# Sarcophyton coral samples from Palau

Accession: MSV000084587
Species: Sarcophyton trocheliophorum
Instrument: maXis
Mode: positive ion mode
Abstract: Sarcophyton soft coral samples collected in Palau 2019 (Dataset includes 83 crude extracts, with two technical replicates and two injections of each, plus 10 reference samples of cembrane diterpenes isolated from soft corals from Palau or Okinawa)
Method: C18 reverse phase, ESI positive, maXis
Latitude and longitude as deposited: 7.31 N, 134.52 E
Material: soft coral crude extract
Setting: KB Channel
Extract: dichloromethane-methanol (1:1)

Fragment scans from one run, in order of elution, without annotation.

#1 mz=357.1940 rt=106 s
25-100% | 357.195
5-25% | 119.056 343.181 161.071 143.062 355.176 149.070 171.093 175.091 133.074
0-5% | 157.075 135.053 131.059 159.092 109.033 145.073 197.112 121.073 183.096 105.039 129.040 147.089

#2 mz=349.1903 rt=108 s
25-100% | 145.075 157.076 133.074 143.059 105.038 131.057 161.071 135.052 149.070 119.056 159.092 107.054 175.088 171.094 159.056 173.073 169.077 109.034 177.068 183.096 163.051 147.091

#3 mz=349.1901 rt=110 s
25-100% | 145.075 105.038 133.073 131.058 119.056 161.071 175.089 143.059 157.077 147.054 173.072 135.052 149.070 159.092 169.078 177.069 107.053 171.093 121.071 121.035 93.036 123.051

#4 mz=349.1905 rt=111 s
25-100% | 133.073 157.076 105.038 119.056 145.074 131.057 161.071 135.052 175.090 147.054 149.070 159.093 107.054 93.037 177.068 143.059 173.073 171.094 169.077 121.072 121.035 109.034

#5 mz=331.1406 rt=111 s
25-100% | 119.056 161.071 145.075 157.076 331.141 105.038 131.057 169.077 147.054 133.073 159.092 143.059 183.096 149.070 175.089 173.074 171.093 123.051 121.072 135.052 107.054 159.056

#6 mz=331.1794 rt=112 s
25-100% | 119.056 175.089 157.076 145.075 133.074 105.038 147.054 161.072 131.057 135.053 169.077 143.058 173.073 159.092 149.069 183.094 91.021 187.090 107.054 159.056 197.111 147.090

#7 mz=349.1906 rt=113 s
25-100% | 105.038 119.055 145.075 133.074 159.056 147.054 131.057 135.053 157.075 149.070 171.094 107.053 109.034 159.092 143.058 93.036 177.068 197.111 175.089 161.071 173.073 163.088

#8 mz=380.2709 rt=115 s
25-100% | 109.033 135.052 161.072 133.073 145.075 105.038 157.076 147.055 175.089 123.051 131.058 147.090 143.060 177.067 107.053 93.036 149.069 159.092 95.016 91.020 173.072 121.073

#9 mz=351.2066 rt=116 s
25-100% | 145.075 175.089 161.071 159.091 133.073 135.053 105.038 173.073 157.076 149.070 119.055 171.094 131.057 315.184 147.091 297.173 163.087 121.072 177.068 107.054 123.052 159.055

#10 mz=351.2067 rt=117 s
25-100% | 145.075 119.056 135.053 161.072 157.076 149.071 133.073 175.088 105.038 147.091 159.091 107.054 173.073 121.072 159.056 177.068 171.094 143.059 163.087 131.057 123.051 315.184

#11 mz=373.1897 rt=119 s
25-100% | 373.190 84.993
5-25% | 297.192 371.172 144.075 177.140 195.153
0-5% | 355.179 135.089 93.035 133.073 121.071 161.072 81.035 157.075 97.067 171.093 298.197 107.054 357.189 119.055 145.074

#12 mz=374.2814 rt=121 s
25-100% | 374.282 84.993 297.193
5-25% | 195.153 177.141 144.076 298.198 97.069 121.072 135.089
0-5% | 355.178

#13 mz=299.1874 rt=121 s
25-100% | 105.038 119.056 159.092 169.077 175.088 145.075 157.077 299.187 143.058 131.057 171.092 133.074 161.071 183.093 173.073 107.055 197.111 281.175 147.054 155.061 185.109 147.090

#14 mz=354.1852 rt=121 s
25-100% | 354.185 345.180 133.074 157.076 336.173 223.130 329.132 196.073 171.093 173.109 281.175 205.079 147.091 149.070 151.087 145.074 105.039 161.071 142.976 107.055 299.187 303.114

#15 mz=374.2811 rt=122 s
25-100% | 84.993 374.281 297.192
5-25% | 195.154 177.141 144.076 97.069 298.197 121.072
0-5% | 135.089 145.076

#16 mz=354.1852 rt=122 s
25-100% | 354.185 345.179 133.074 145.074 336.174 161.072 159.092 121.072 196.072 107.055 119.056 171.094 205.078 197.027 175.089 215.040 147.090 337.135 299.188 173.109 327.167 147.054

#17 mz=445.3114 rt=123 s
25-100% | 427.300 445.311 368.250 428.303
5-25% | 410.271 369.253 386.260 230.137 326.202 188.085 350.235 164.083 429.306 229.152 178.101
0-5% | 216.118 365.248 272.163 367.265

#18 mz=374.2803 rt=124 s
25-100% | 84.993 374.278 297.192
5-25% | 177.141 144.075 195.154 177.069 107.054 298.196 121.072 93.036 133.073 135.089 131.057
0-5% | 357.193 105.038 163.050 111.050 145.076 355.177 97.067 372.181

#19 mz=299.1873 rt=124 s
25-100% | 119.055 131.057 105.038 145.074 157.076 159.093 133.073 175.089 143.059 171.093 299.190 183.095 173.073 107.055 135.054 161.071 169.077 147.090 129.042 91.021 142.052 173.109

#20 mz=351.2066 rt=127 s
25-100% | 119.056 133.073 105.038 135.053 145.074 161.072 159.092 131.057 107.054 157.076 149.070 175.088 121.035 147.090 147.054 171.094 93.036 173.074 143.058 121.072 173.110 159.056

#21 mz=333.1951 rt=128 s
25-100% | 119.056 133.074 145.075 105.038 131.057 143.058 157.076 159.092 107.054 135.053 171.093 93.036 175.089 161.072 183.095 149.070 147.054 169.078 173.073 121.071 173.109 159.056

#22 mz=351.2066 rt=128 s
25-100% | 119.056 133.073 145.075 175.088 149.070 157.076 105.039 135.053 107.054 159.092 161.071 143.058 121.036 315.184 131.057 147.091 171.094 93.036 121.071 109.033 159.055 169.076

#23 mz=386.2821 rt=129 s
25-100% | 386.282 165.140 84.993 207.154 109.070 95.052
5-25% | 189.142 355.144 144.075 123.089 133.073 151.085 119.056 341.126 149.108 81.035 137.068 147.091 123.050 97.031 145.074 177.067

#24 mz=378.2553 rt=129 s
25-100% | 376.210 119.056 375.204 131.058 105.037 161.073 143.058
5-25% | 145.074 135.052 159.091 147.090 121.072 109.034 163.052 157.077 159.056 133.074 175.090 183.092 91.020 171.096 149.070

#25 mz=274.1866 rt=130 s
25-100% | 102.023 162.052 84.009
5-25% | 133.074
0-5% | 103.025 105.036 93.037 119.055 157.078 85.013 145.073 173.074

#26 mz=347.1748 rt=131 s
25-100% | 145.075 133.074 105.038 163.052 135.053 143.059 169.077 177.067 109.033 131.057 147.055 171.093 149.070 161.071 107.054 123.051 157.075 159.091 159.055 175.052 119.055 183.096

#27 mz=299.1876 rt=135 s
25-100% | 145.074 119.056 157.075 159.093 133.074 223.128 183.095 197.111 173.072 161.072 299.186 105.038 143.059 175.090 171.094 131.057 107.054 169.078 281.175 241.142 195.096 135.053

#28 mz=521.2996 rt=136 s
25-100% | 354.185 354.688
5-25% | 345.180 373.161 355.150 355.188 345.683 336.176 519.303 391.171 161.071 346.185 374.163 336.676
0-5% | 355.691 299.187

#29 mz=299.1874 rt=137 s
25-100% | 145.075 131.057 169.077 119.056 183.094 159.092 223.130 157.076 143.058 133.073 159.055 105.038 107.054 171.093 181.079 93.036 195.097 197.112 299.185 173.110 95.052 297.171

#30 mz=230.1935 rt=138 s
25-100% | 118.057
5-25% | 58.026 119.057 105.039 230.194 143.058 133.074 91.020 171.092 141.041 128.033
0-5% | 159.056 142.049 195.011 131.058
